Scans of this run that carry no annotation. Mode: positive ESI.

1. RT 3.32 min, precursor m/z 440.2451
110.0660   999
120.0772   239
131.0773   1000
136.0705   173
157.1297   162
159.0729   374
166.0565   156
175.0696   123
177.1013   162
181.1014   210
185.1251   142
201.1210   320
203.0619   155
209.0998   394
215.1366   541
223.1496   146
251.1517   224
266.1547   201
316.1439   147
322.1829   139
366.1765   245
425.2209   157

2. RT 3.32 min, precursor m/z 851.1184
215.1359   47
303.1661   30
474.2927   44
475.2959   28
489.2466   43
578.9478   27
614.7522   27
653.2849   29
678.7778   36
691.9957   30
704.3183   26
731.8553   32
735.3198   35
766.7079   47
807.9818   46
812.4188   65
847.3874   48
848.3967   37
848.4486   41
849.4006   48
849.4807   27
851.1176   1000

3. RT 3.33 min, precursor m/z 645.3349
110.0675   87
138.0620   61
201.1304   41
215.1342   71
223.1527   725
224.1547   82
227.1125   167
229.1522   68
237.1208   42
251.1481   1000
252.1500   123
326.1808   50
494.2762   56
495.2738   59
510.2923   44
520.2653   73
546.2551   43
601.8088   56
642.3500   51
645.3292   704

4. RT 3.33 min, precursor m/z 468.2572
110.0661   398
120.0751   222
129.0979   445
136.0721   1000
156.0740   307
157.0942   165
181.0947   179
186.0831   248
207.1094   112
209.0991   211
228.1330   201
229.1513   120
233.1592   151
240.1344   159
257.1230   188
257.1571   129
266.1574   270
292.1256   280
319.1375   313
384.2260   106
429.2226   114
447.2299   208

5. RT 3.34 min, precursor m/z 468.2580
86.0921   148
110.0665   347
120.0758   344
129.0988   609
136.0711   1000
147.0392   168
156.0736   380
157.0933   131
181.0962   166
186.0839   296
209.0992   160
228.1336   150
229.1503   133
240.1292   131
257.1221   186
266.1581   196
292.1261   196
301.1287   134
319.1400   194
429.2151   129
446.2585   217
447.2306   148

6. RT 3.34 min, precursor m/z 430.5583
86.0924   135
110.0662   839
120.0753   899
129.0987   152
141.0974   257
169.0933   412
178.1311   144
201.1221   152
209.0996   203
223.1533   722
224.1533   126
227.1118   1000
237.1309   142
251.1477   941
252.1559   139
298.1367   297
326.1801   134
336.1664   150
377.2292   136
397.2169   168
405.2230   145
419.2412   233

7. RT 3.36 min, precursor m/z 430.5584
110.0664   992
111.0702   84
120.0768   606
141.0985   169
166.0579   117
169.0932   501
178.1316   284
181.1035   97
186.0894   114
209.1009   197
223.1522   923
224.1541   124
227.1116   1000
237.1308   122
251.1477   972
252.1497   133
298.1380   369
308.1736   120
326.1829   126
397.2197   155
405.2230   110
419.2391   189

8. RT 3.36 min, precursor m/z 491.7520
110.0667   57
120.0754   123
169.0936   67
178.1310   62
187.1046   1000
188.1068   114
201.1220   55
215.1379   43
223.1537   261
224.1541   48
251.1489   370
288.1501   67
298.1382   154
417.2095   61
419.2418   49
445.2083   68

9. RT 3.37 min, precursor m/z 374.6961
86.0902   129
102.0505   100
110.0665   122
120.0757   292
129.0984   456
136.0357   77
136.0710   75
157.0587   132
181.0564   173
197.1259   132
199.0744   92
215.1358   77
217.0797   332
229.1532   1000
230.1536   97
231.1069   70
242.1467   76
243.1301   78
245.0734   83
254.1448   86
276.1688   104
357.2432   71

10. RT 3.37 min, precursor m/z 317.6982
84.0753   157
86.0904   119
103.0500   62
110.0683   52
120.0760   1000
121.0790   126
129.0978   298
130.0848   48
141.0976   137
155.1130   121
159.0893   68
163.0800   45
166.0827   274
170.0553   202
171.1075   90
173.1237   85
183.1486   131
185.1617   52
188.0678   73
210.1603   99
271.2090   91
298.1504   68

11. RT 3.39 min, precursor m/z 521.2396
86.0909   164
102.0500   218
120.0775   166
136.0712   795
157.0569   148
157.1288   168
159.0871   189
201.0858   200
209.0979   172
215.1380   165
237.1205   184
266.1215   486
289.1318   167
306.1563   341
337.1597   340
358.1591   284
372.6581   237
394.1800   224
435.2013   1000
436.2033   150
488.2751   183
495.2313   253

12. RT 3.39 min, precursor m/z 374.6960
84.0739   147
86.0898   74
102.0500   106
110.0668   183
120.0770   177
129.0978   644
132.0985   102
136.0345   99
139.0463   89
154.0487   136
172.0573   96
181.0589   254
187.0882   75
199.0687   74
217.0803   507
229.1524   1000
230.1598   83
231.1081   119
249.1174   121
269.0920   74
276.1691   89
286.1652   97

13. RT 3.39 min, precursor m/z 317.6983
84.0755   96
103.0503   75
120.0760   1000
121.0815   58
129.0975   121
141.0985   62
149.0550   55
155.1151   60
166.0826   223
183.1471   74
184.1484   41
188.0682   67
200.1738   40
210.1606   57
257.1921   90
271.2090   63

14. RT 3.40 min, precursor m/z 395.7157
86.0918   259
110.0668   971
120.0763   1000
129.0988   370
136.0725   271
137.0749   201
166.0808   224
175.0804   192
201.1207   624
205.0968   225
207.1101   378
209.1043   421
213.1561   240
225.0991   202
229.1196   211
229.1522   210
235.1078   315
245.1228   201
257.1358   191
263.1355   191
275.1225   241
322.1875   218

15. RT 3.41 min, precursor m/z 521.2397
84.0730   376
102.0483   418
110.0658   361
120.0763   680
129.0976   723
132.0989   413
136.0712   956
157.0589   427
159.0880   553
170.0569   613
186.1234   337
217.0805   456
229.1182   1000
237.1232   364
245.0739   789
260.1064   337
344.1443   411
355.1702   357
391.6921   448
435.2032   933
453.2525   339
514.7535   683

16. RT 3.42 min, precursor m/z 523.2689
110.0672   341
118.0818   372
120.0761   590
129.0967   607
132.0761   448
136.0723   457
159.0873   606
170.0571   522
186.1234   324
214.1145   340
217.0805   357
229.1165   740
243.1329   347
245.0762   685
344.1472   379
391.6944   1000
392.1935   345
454.2485   369
456.2191   407
464.7272   376
514.7567   408
523.2647   626

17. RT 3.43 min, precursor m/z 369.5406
103.0529   132
120.0757   757
129.0626   109
129.0977   171
130.0591   132
132.0746   365
140.0757   115
141.0980   99
157.1069   210
159.0876   1000
160.0878   120
170.0549   189
195.0839   94
197.1229   100
201.1205   146
205.1310   101
226.1517   187
229.1586   188
319.6884   114
328.6953   137
329.2028   170
364.2289   280

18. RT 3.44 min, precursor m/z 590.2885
119.0431   129
136.0712   896
137.0735   128
182.0779   678
187.0692   174
197.1261   179
215.1371   126
229.1530   183
239.1019   1000
240.1007   146
263.1338   146
265.1189   188
293.1111   282
322.1512   125
340.1594   274
350.1353   243
368.1464   173
395.2059   142
421.2196   516
439.2298   524
488.2545   130
536.2848   136

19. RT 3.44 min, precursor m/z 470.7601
86.0909   144
101.0664   186
120.0760   1000
121.0795   274
129.0987   201
136.0707   267
159.0899   156
170.0562   151
197.1240   172
201.1240   184
207.1085   164
229.1156   170
229.1498   219
230.1481   138
233.1628   902
240.1293   149
248.1572   230
261.1552   146
330.1790   160
428.2506   205
446.2599   726
447.2642   230

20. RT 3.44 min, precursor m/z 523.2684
86.0897   324
110.0707   235
120.0767   1000
129.0970   896
136.0716   355
157.0576   455
159.0869   343
170.0577   420
175.0688   483
187.1040   251
201.1230   362
203.0625   781
209.1022   263
215.1375   492
229.1192   429
237.1203   268
245.0730   282
248.1581   451
260.1023   389
295.1609   223
313.1811   233
372.1934   258

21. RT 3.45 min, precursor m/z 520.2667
86.0913   416
115.0449   228
120.0760   1000
129.0988   606
157.0583   842
159.0745   421
171.1092   218
175.0691   880
187.1036   255
201.1195   353
203.0592   325
209.1034   239
229.1140   355
237.1219   789
245.0782   215
251.1529   218
260.0828   391
279.1707   259
286.1454   241
351.2130   292
391.6884   236
517.2867   227

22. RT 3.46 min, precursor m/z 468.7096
120.0777   678
129.0975   637
130.0615   203
132.0775   313
132.0973   246
136.0724   325
157.1299   206
159.0874   991
160.0934   237
170.0581   1000
190.0665   584
197.1258   377
207.1087   221
229.1147   235
233.1641   540
240.1315   540
260.1949   501
285.0833   345
333.0905   204
400.1141   226
446.2587   780
460.1980   545

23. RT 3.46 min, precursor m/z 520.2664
86.0921   295
110.0671   388
115.0469   253
120.0751   785
129.0964   1000
133.0545   243
136.0704   347
143.1146   494
157.0581   869
171.1056   470
173.1259   463
175.0695   558
199.1768   337
203.0649   572
209.1048   273
237.1185   569
244.0889   237
245.0800   262
260.0835   260
260.1071   350
327.1664   280
379.2048   303

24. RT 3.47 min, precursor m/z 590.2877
102.0498   261
120.0761   441
129.0983   299
136.0721   1000
159.0759   255
173.1279   273
182.0787   557
193.0980   287
201.1205   470
215.1367   342
229.1551   375
237.1237   252
239.1014   720
255.1465   269
263.1378   362
327.1685   291
350.1305   361
377.1466   758
395.2065   240
439.2291   284
455.9163   269
488.2591   332

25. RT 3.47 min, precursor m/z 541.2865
102.0507   221
110.0683   247
120.0759   445
129.0986   296
141.0990   248
159.0875   335
169.0939   481
185.1612   210
187.0650   243
205.0974   305
229.1502   345
249.1184   516
251.0991   619
251.1470   401
263.1390   484
267.1294   399
277.1169   322
279.0983   424
286.1739   1000
299.1676   299
435.2017   244
436.2390   252

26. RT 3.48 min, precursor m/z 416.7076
86.0916   241
110.0665   988
120.0782   695
129.0974   631
136.0766   290
143.1148   506
185.1649   334
187.1407   449
198.1090   338
201.1233   734
212.1103   322
217.1285   225
235.1140   261
249.1184   287
263.1362   812
272.1422   444
277.1429   410
278.1357   284
286.1383   338
294.1649   723
334.1642   252
416.7062   1000

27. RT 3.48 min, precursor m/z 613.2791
136.0719   1000
141.0614   158
159.0746   249
187.0685   514
221.0887   200
265.1163   231
292.1302   203
306.1562   175
315.1317   130
350.1317   274
384.2163   131
387.2216   302
407.1532   206
435.1977   278
444.1739   127
478.1861   160
520.2452   437
520.7481   278
521.2495   367
548.2861   297
610.2691   142
613.2799   575

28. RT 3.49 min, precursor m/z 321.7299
84.0750   164
86.0904   409
95.0560   106
108.0535   99
110.0656   260
129.0977   462
130.0826   231
130.1091   111
136.0727   144
143.1145   495
147.1090   1000
148.1099   221
170.0616   112
171.1082   169
185.1657   209
199.1775   956
208.1408   97
227.1734   701
228.1761   149
239.1088   150
246.1779   776
270.1076   110

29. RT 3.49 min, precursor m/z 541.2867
120.0763   407
136.0711   502
141.0990   198
159.0879   279
166.0820   186
169.0947   324
188.0673   261
215.1348   218
229.1516   257
249.1235   279
251.0996   1000
251.1469   354
263.1399   544
267.1310   499
277.1235   305
279.0962   945
286.1759   600
299.1718   356
378.1630   198
392.1812   292
435.2003   217
436.2462   479

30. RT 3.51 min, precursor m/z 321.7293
86.0910   486
87.0927   101
110.0685   125
120.0730   104
129.0966   232
130.0820   833
131.0845   181
143.1128   1000
144.1202   192
147.1095   900
171.1067   101
183.1429   124
185.1610   508
199.1792   873
200.1821   179
201.1936   79
224.1708   82
227.1735   364
228.1710   86
246.1805   744
256.1590   97
267.1083   77

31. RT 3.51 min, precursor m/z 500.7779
120.0751   73
129.0981   205
159.0866   483
160.0910   69
169.1301   73
173.1256   1000
174.1278   131
185.0878   118
201.1195   293
215.1358   982
216.1406   144
243.1297   96
254.1121   86
272.1211   155
298.1540   167
302.1719   115
315.1817   214
342.2084   74
387.2057   69
400.2236   116
486.2559   420
487.2623   83

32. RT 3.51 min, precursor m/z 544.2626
86.0913   220
136.0720   379
159.0886   417
166.0839   395
185.1626   461
215.1366   214
227.0980   213
229.1180   216
229.1537   521
230.1535   248
249.1208   507
251.1012   270
267.1317   1000
268.1346   204
277.1172   619
279.0938   206
286.1729   724
299.1694   727
378.1594   257
435.2011   559
436.2461   721
436.7475   312

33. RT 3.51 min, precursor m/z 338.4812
84.0751   144
86.0910   343
87.0954   114
127.0836   115
129.0989   1000
130.0619   81
130.1002   145
155.0786   119
157.1319   177
159.0871   303
160.0899   91
170.0557   154
186.1197   110
195.1120   94
199.1796   198
201.1184   86
226.1538   140
240.1316   182
241.1316   92
246.1771   89
248.1353   109
283.1724   94

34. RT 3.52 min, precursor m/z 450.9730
120.0762   314
129.0968   518
130.1022   109
136.0714   263
157.0544   103
166.0844   144
173.1257   1000
185.0544   94
199.1773   442
201.1217   230
229.1559   106
236.1454   146
237.1301   120
254.1538   183
260.1933   116
279.1591   93
325.2242   162
351.6999   228
392.1734   99
401.2290   174
417.2438   96
440.7793   218

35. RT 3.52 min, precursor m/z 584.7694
86.0905   242
129.0980   575
136.0706   319
169.0943   374
187.0999   248
215.1384   284
229.1535   1000
231.1711   246
237.1234   427
244.0915   366
247.1043   575
265.1175   695
311.1755   256
332.1197   236
399.2533   272
403.1581   236
435.2072   265
435.2332   231
454.2357   266
455.2144   262
582.8026   566
584.7736   421

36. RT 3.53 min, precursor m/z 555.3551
86.0928   51
102.0501   26
129.0976   62
130.0823   40
136.0715   31
147.1088   37
148.1123   22
182.0781   34
215.1344   31
218.1467   68
219.1482   22
258.1440   100
295.1610   24
297.1543   76
325.1499   65
326.1533   40
331.2353   35
371.2249   23
390.2423   21
496.3617   64
547.3433   30
555.3553   1000

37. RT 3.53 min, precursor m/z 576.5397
102.0496   460
110.0664   358
129.0974   763
136.0717   768
157.1285   329
159.0877   594
169.0911   295
201.0830   534
201.1194   339
215.1358   620
227.1089   311
229.1506   301
283.1434   298
304.1598   413
306.1588   432
435.1995   1000
474.9069   387
520.2695   385
548.2863   821
549.2850   430
574.2817   287
576.5391   510

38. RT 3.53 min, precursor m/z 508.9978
86.0925   439
102.0484   334
120.0762   823
129.0623   272
136.0703   440
159.0895   580
166.0839   779
173.1249   275
185.1618   970
186.1221   280
201.1221   426
213.1561   745
215.1371   808
229.1515   312
237.1185   309
270.1790   938
313.2211   344
341.2136   445
435.1982   1000
488.2843   306
497.2442   281
497.7512   324

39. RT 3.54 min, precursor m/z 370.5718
86.0925   271
110.0665   289
112.0828   302
120.0764   253
155.0767   221
157.1045   542
183.1464   363
197.1246   298
215.1402   200
218.1496   294
225.1676   422
242.1950   742
253.1600   206
269.2046   259
270.1870   444
284.1254   566
285.1213   261
300.1536   390
331.2292   172
355.2793   1000
356.2750   216
365.2685   213

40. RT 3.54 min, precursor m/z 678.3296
120.0756   78
159.0894   181
201.1165   84
215.1376   172
226.1149   107
229.1526   176
263.1351   91
414.2325   301
448.2197   76
463.2478   77
476.7090   106
497.2411   90
548.2888   97
619.3165   82
648.0161   74
675.3530   119
675.4096   111
675.9556   93
676.3181   140
676.3586   161
676.4172   135
678.3267   1000

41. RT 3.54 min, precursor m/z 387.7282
110.0670   255
129.0975   836
136.0710   272
141.0606   129
141.0990   382
145.0932   1000
157.1277   203
159.0873   544
169.0915   129
170.0602   164
173.0889   252
186.0819   163
186.1225   542
187.0886   153
204.1315   140
229.1518   140
240.1291   160
246.1794   166
272.1704   201
300.1729   150
303.1989   354
355.1736   129

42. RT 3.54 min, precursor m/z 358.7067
86.0919   244
87.0504   68
116.0657   82
120.0767   101
128.1040   85
129.1006   157
167.1120   70
173.1251   1000
174.1300   218
185.0997   244
194.1243   113
195.1084   174
199.1764   104
225.0948   96
237.1316   578
254.1605   529
255.1613   275
259.1515   107
263.1369   202
264.1472   83
272.1672   135
276.1811   90

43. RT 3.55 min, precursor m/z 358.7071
112.0819   61
113.0686   67
115.0796   53
116.0659   191
120.0770   180
128.1029   76
129.1009   88
130.0602   66
157.1066   63
173.1254   1000
174.1291   146
185.1009   259
194.1267   78
195.1087   189
209.1356   60
212.1378   62
237.1312   341
238.1347   87
254.1587   532
259.1553   208
263.1373   135
294.1198   47

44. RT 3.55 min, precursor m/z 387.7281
101.0646   134
120.0779   195
129.0981   1000
130.0594   164
130.1025   128
136.0703   159
141.0972   301
145.0932   997
147.1078   139
159.0893   708
160.0910   159
173.0894   562
186.1218   759
187.1212   141
204.1311   156
229.1545   214
246.1781   240
272.1759   347
300.1713   145
303.2017   479
355.1729   220
372.1997   141

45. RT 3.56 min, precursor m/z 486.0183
86.0886   332
110.0665   346
120.0772   376
129.0988   590
136.0708   928
156.0730   1000
186.0841   356
199.1774   275
201.1210   246
207.1085   836
209.1009   238
215.1385   411
235.1101   373
239.1492   332
240.1295   436
243.1316   461
257.1266   314
263.1389   428
266.1590   227
299.1715   275
319.1430   243
420.2304   399

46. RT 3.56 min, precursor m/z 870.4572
287.1349   92
359.2304   75
398.1646   427
399.1767   76
469.2387   76
497.2347   360
498.2358   91
511.2498   127
610.3125   63
611.3047   76
612.3083   73
622.2781   177
628.3275   1000
629.3333   313
630.3345   67
640.2910   244
641.2964   76
721.3478   152
722.3452   103
739.3601   342
740.3657   124
870.4545   912

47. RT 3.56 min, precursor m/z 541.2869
86.0902   171
120.0758   149
136.0712   205
141.0969   173
159.0867   354
169.0933   529
183.1475   245
188.0674   725
205.0944   534
215.1372   155
223.1529   161
229.1529   194
249.1210   197
251.1483   338
258.1060   150
267.1313   161
286.1759   1000
287.1811   150
298.1378   242
345.1623   149
435.2019   182
445.2072   137

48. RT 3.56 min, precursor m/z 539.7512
86.0899   193
120.0766   224
136.0714   152
141.0999   169
159.0856   173
169.0923   469
183.1464   151
188.0671   862
189.0728   137
189.1191   135
205.0936   552
211.1400   166
235.1175   217
251.1528   138
279.1694   182
286.1750   1000
345.1708   134
381.1601   180
389.6942   161
415.2308   227
532.2795   154
536.2094   131

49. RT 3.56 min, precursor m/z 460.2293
110.0669   575
120.0763   453
129.0971   232
130.0833   159
136.0710   685
147.1104   184
166.0592   123
192.0982   133
193.0959   113
201.1213   138
207.1237   129
229.1528   129
235.1165   398
237.1216   1000
246.1826   106
257.1361   128
283.1415   259
284.1417   137
285.1336   110
397.6815   118
400.1627   142
442.8903   150

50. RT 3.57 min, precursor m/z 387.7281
84.0756   99
86.0918   116
101.0650   207
129.0975   881
130.0621   130
132.0770   85
141.0981   356
145.0930   1000
147.1070   74
157.1302   107
159.0876   555
160.0908   91
170.0576   133
173.0901   271
186.1203   608
204.1319   153
229.1522   155
246.1799   280
272.1734   148
303.2022   368
355.1711   107
372.2024   92

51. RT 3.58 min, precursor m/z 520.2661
110.0666   596
115.0477   380
120.0763   954
129.0981   515
131.0770   357
143.1140   185
157.0569   1000
171.1089   248
175.0677   925
181.1042   168
186.1233   221
187.1074   192
203.0648   741
209.1008   531
235.1187   169
237.1197   490
322.1855   238
327.1627   191
351.2154   248
379.2083   248
428.2486   173
480.2195   166

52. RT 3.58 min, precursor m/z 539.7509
110.0662   112
136.0726   83
141.0986   123
159.0881   142
169.0944   326
188.0674   885
189.0718   97
205.0936   362
215.1372   81
223.1520   151
235.1155   147
251.1469   288
286.1743   1000
287.1770   120
298.1386   188
345.1642   207
381.1644   171
389.6951   146
398.7011   83
415.2317   156
445.2050   108
528.2419   160

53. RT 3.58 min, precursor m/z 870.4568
213.0860   109
215.1410   96
287.1354   91
398.1653   543
399.1742   133
480.2191   127
497.2296   225
512.2499   75
542.2944   75
610.3112   86
611.3033   122
622.2800   195
628.3328   1000
629.3333   406
630.3401   81
640.2935   228
641.2811   112
721.3613   113
739.3619   307
740.3572   137
852.4432   112
870.4553   853

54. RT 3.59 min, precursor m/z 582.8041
110.0646   98
120.0769   146
129.0973   360
136.0713   66
169.0957   77
173.1247   130
200.1381   83
201.1195   80
215.1353   66
228.1272   68
229.1519   299
237.1233   127
295.1616   68
302.1037   73
397.2398   82
496.2567   76
560.2976   72
568.8010   103
569.3134   75
572.3179   79
581.2736   78
582.8040   1000

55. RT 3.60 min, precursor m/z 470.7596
86.0908   112
120.0762   1000
121.0800   80
129.0983   55
130.0818   53
147.1105   65
171.1092   65
181.0948   73
199.1051   65
207.1098   102
230.1469   58
233.1622   555
234.1639   79
248.1579   236
261.1570   103
282.1425   123
300.1550   53
349.2071   101
359.1888   56
428.2476   122
446.2598   600
447.2603   121

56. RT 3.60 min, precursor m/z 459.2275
110.0663   530
120.0757   389
129.0974   172
130.0826   154
136.0714   586
147.1074   161
166.0564   182
174.0854   112
192.0999   126
201.1202   103
207.1208   202
235.1151   445
237.1214   1000
238.1226   176
246.1779   122
257.1383   123
263.1007   103
265.1174   144
283.1408   232
285.1315   170
400.1581   103
442.8868   175

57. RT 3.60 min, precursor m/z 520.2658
110.0666   344
115.0445   217
120.0759   1000
129.0983   309
131.0756   275
143.1144   141
157.0573   870
175.0676   802
203.0630   774
209.1002   218
221.1271   215
237.1207   450
260.0858   319
286.1441   140
288.1318   228
322.1881   154
327.1637   151
343.1607   157
345.1745   180
351.2084   194
379.2081   249
520.2642   169

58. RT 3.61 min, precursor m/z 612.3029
110.0645   248
120.0764   310
147.1084   219
207.1169   135
235.1137   317
237.1217   1000
265.1159   742
285.1504   168
306.1429   132
356.2240   280
384.2238   427
385.2186   145
412.1820   198
469.3157   234
474.9053   169
475.2445   239
480.2887   160
497.3051   268
523.9240   213
589.3303   160
609.3159   124
612.3003   747

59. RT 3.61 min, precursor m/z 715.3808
215.1350   46
263.1036   58
284.1239   101
373.1309   41
397.2050   107
415.2340   49
486.2554   1000
487.2579   318
488.2618   74
510.2895   99
511.2955   40
599.3058   47
623.3729   81
711.3738   40
712.4250   473
713.3740   176
713.4279   223
715.3793   437

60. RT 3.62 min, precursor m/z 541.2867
102.0494   67
110.0660   73
120.0765   85
136.0708   123
141.0987   132
159.0881   262
169.0937   343
189.1189   65
223.1528   147
251.1483   302
286.1742   1000
287.1789   141
298.1391   130
306.1572   114
386.1797   68
387.2245   82
389.6956   107
435.2016   395
436.2053   81
438.2223   69
445.2063   68
528.2448   132

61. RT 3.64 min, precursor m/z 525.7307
104.0481   179
129.0984   628
130.0611   395
142.0560   245
159.0882   436
170.0572   140
199.0834   213
225.0641   147
240.1311   359
245.0763   184
256.1058   393
260.1961   376
273.1319   1000
276.0409   181
284.1016   142
301.1272   263
362.0985   238
371.2272   186
389.2395   266
460.1940   190
508.7086   288
517.2123   126

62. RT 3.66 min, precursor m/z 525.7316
84.0749   146
86.0904   192
120.0758   312
129.0980   309
130.0614   249
159.0894   176
215.1348   140
229.1528   155
239.0812   183
240.1329   231
256.1064   166
258.1432   166
260.1948   276
273.1326   1000
274.1377   163
276.0410   369
301.1266   201
381.2083   156
389.2491   156
460.1926   165
509.2082   155
525.7276   154

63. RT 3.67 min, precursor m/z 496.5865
84.0755   267
110.0684   592
120.0765   615
129.0975   992
136.0714   555
143.1150   311
145.0932   1000
146.1010   294
157.0564   633
159.0869   462
166.0828   350
169.0903   328
171.1077   273
173.0884   682
175.0677   649
186.1232   341
203.0652   407
209.1047   468
229.1536   402
286.1442   309
417.7144   401
418.2191   266

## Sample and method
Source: Homo sapiens
Instrument: maXis
Run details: method: Bruker maXis Impact II, C18 reversed-phase LC-MS/MS; material: sputum; clinical group: cystic fibrosis; extract: ethyl acetate and methanol
Dataset: Longitudinal CF Sputum Samples
